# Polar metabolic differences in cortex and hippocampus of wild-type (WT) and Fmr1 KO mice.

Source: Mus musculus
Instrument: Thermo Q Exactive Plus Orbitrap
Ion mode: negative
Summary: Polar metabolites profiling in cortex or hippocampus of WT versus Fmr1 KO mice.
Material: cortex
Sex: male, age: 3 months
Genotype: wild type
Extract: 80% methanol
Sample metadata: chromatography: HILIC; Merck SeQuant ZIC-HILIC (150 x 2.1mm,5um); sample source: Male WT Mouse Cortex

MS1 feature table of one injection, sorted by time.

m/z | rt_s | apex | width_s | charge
365.091 | 331 | 3.3e5 | 13 | 1
196.072 | 331 | 1.1e5 | 27 | -
233.084 | 331 | 8.4e4 | 17 | 1
364.095 | 331 | 8.1e4 | 13 | -
201.113 | 331 | 7.1e4 | 36 | -
135.065 | 331 | 3.4e4 | 16 | -
217.052 | 331 | 3.4e4 | 9 | -
129.018 | 332 | 2.7e5 | 4 | -
261.079 | 332 | 9.4e4 | 19 | 1
329.048 | 332 | 6.3e4 | 14 | -
461.079 | 332 | 6.0e4 | 11 | -
208.072 | 332 | 5.6e4 | 16 | -
492.172 | 332 | 4.5e4 | 13 | -
302.001 | 332 | 3.9e4 | 32 | -
153.991 | 332 | 3.8e4 | 24 | -
74.992 | 332 | 3.4e4 | 13 | -
121.028 | 334 | 3.0e5 | 10 | -
152.001 | 334 | 2.3e5 | 20 | -
470.189 | 334 | 5.2e4 | 14 | -
307.105 | 334 | 4.4e4 | 17 | -
231.098 | 334 | 4.3e4 | 26 | -
148.043 | 335 | 2.5e5 | 9 | -
247.063 | 335 | 4.9e4 | 13 | -
760.253 | 335 | 4.4e4 | 14 | -
173.092 | 335 | 3.4e4 | 13 | -
132.056 | 336 | 2.7e5 | 10 | -
145.051 | 336 | 1.8e5 | 9 | -
120.056 | 336 | 1.3e5 | 10 | -
121.051 | 336 | 1.3e5 | 10 | -
131.035 | 336 | 1.2e5 | 6 | -
171.066 | 336 | 1.2e5 | 10 | -
134.035 | 336 | 1.2e5 | 4 | -
130.040 | 336 | 1.1e5 | 6 | -
157.051 | 336 | 1.1e5 | 6 | -
105.045 | 336 | 9.3e4 | 10 | -
122.035 | 336 | 7.5e4 | 9 | -
147.066 | 336 | 5.9e4 | 9 | -
93.008 | 336 | 5.3e4 | 7 | -
144.056 | 336 | 5.2e4 | 10 | -
108.019 | 336 | 4.9e4 | 11 | -
81.044 | 336 | 3.8e4 | 7 | -
201.077 | 336 | 3.4e4 | 6 | -
281.089 | 337 | 4.1e4 | 17 | -
123.055 | 338 | 5.7e4 | 10 | -
150.066 | 338 | 5.3e4 | 11 | -
114.018 | 338 | 3.7e4 | 6 | -
133.991 | 338 | 3.6e4 | 13 | -
135.024 | 338 | 3.6e4 | 6 | -
113.034 | 338 | 3.3e4 | 23 | -
418.129 | 338 | 3.1e4 | 53 | -
305.030 | 339 | 7.4e4 | 32 | -
738.272 | 339 | 5.2e4 | 13 | -
267.115 | 339 | 3.6e4 | 3 | -
287.125 | 339 | 3.4e4 | 31 | -
83.024 | 341 | 1.9e5 | 10 | -
322.114 | 341 | 1.6e5 | 25 | -
267.122 | 341 | 5.2e4 | 9 | -
135.035 | 341 | 4.2e4 | 6 | -
267.042 | 341 | 3.7e4 | 12 | -
267.215 | 341 | 3.7e4 | 10 | -
182.988 | 341 | 3.2e4 | 52 | -
94.029 | 341 | 3.2e4 | 16 | -
396.116 | 342 | 1.4e5 | 24 | -
590.196 | 342 | 3.8e4 | 22 | 1
306.058 | 342 | 3.8e4 | 13 | -
270.081 | 342 | 3.3e4 | 23 | -
136.027 | 344 | 1.3e5 | 14 | -
803.237 | 344 | 8.0e4 | 19 | 1
176.056 | 344 | 5.6e4 | 22 | -
506.176 | 344 | 3.7e4 | 17 | -
768.225 | 344 | 3.5e4 | 7 | -
542.144 | 344 | 9.8e4 | 19 | -
293.070 | 344 | 4.9e4 | 19 | -
307.054 | 344 | 4.1e4 | 26 | -
357.089 | 345 | 1.5e5 | 40 | -
103.998 | 345 | 3.4e4 | 23 | -
505.173 | 345 | 1.8e5 | 19 | -
478.162 | 345 | 1.4e5 | 30 | -
527.155 | 345 | 4.6e4 | 20 | -
121.028 | 347 | 3.2e5 | 13 | 1
89.020 | 347 | 9.1e4 | 6 | -
308.081 | 347 | 8.9e4 | 23 | -
145.086 | 347 | 4.6e4 | 153 | -
182.048 | 347 | 4.4e4 | 22 | -
331.073 | 348 | 1.0e5 | 13 | -
544.144 | 348 | 8.7e4 | 22 | -
847.201 | 348 | 8.5e4 | 24 | 1
825.219 | 348 | 7.8e4 | 23 | -
365.050 | 348 | 5.0e4 | 22 | -
267.097 | 348 | 4.2e4 | 19 | -
130.050 | 348 | 4.0e4 | 42 | -
267.116 | 348 | 4.7e4 | 9 | -
352.051 | 349 | 1.4e5 | 18 | -
573.111 | 349 | 9.8e4 | 22 | 1
235.953 | 349 | 4.6e4 | 22 | -
351.056 | 349 | 4.0e4 | 26 | -
559.142 | 349 | 3.6e4 | 22 | -
244.094 | 349 | 3.2e4 | 20 | -
143.107 | 351 | 2.7e5 | 25 | -
85.028 | 351 | 9.6e4 | 98 | -
